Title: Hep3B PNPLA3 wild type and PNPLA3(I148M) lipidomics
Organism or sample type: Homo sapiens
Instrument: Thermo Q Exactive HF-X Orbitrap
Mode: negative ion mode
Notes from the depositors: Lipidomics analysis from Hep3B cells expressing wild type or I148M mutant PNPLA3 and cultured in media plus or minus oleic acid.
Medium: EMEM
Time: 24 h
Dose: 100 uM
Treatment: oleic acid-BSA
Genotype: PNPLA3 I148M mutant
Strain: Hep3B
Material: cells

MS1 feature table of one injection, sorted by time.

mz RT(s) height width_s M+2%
230.986 1132 4.0e4 60 -
242.994 1133 3.7e4 24 -
1471.961 1134 3.3e5 10 -
695.654 1134 4.4e4 18 -
659.454 1134 4.3e4 65 -
1385.948 1135 7.6e4 9 -
214.498 1135 6.9e4 22 -
861.593 1135 6.8e4 75 -
744.597 1135 5.2e4 84 -
1675.922 1135 4.6e4 12 -
1533.928 1135 3.5e4 8 -
724.487 1136 1.1e5 11 -
1539.949 1136 1.1e5 10 46
473.282 1136 8.8e4 47 -
1607.935 1136 7.9e4 11 38
694.672 1136 4.7e4 4 -
462.322 1136 4.3e4 95 -
239.129 1136 4.2e4 24 -
724.684 1136 4.1e4 6 -
1411.964 1137 2.1e5 11 43
248.891 1137 4.9e4 40 -
967.844 1138 3.6e4 7 -
1433.944 1139 3.9e4 11 -
1497.975 1142 6.2e4 20 91
1459.961 1143 4.2e4 7 87
1437.980 1144 2.8e5 10 45
248.972 1144 2.8e5 273 -
738.583 1144 5.1e4 130 -
846.755 1146 6.4e4 9 -
820.741 1146 6.2e4 5 -
1490.940 1146 4.3e4 17 -
1373.947 1147 1.3e5 11 41
248.886 1147 7.3e4 36 -
249.036 1147 5.3e4 15 -
1557.923 1147 4.2e4 18 -
822.754 1147 4.1e4 4 -
848.771 1148 2.8e5 4 23
1421.945 1148 1.3e5 13 -
916.758 1148 6.2e4 4 -
248.972 1149 3.0e5 4 -
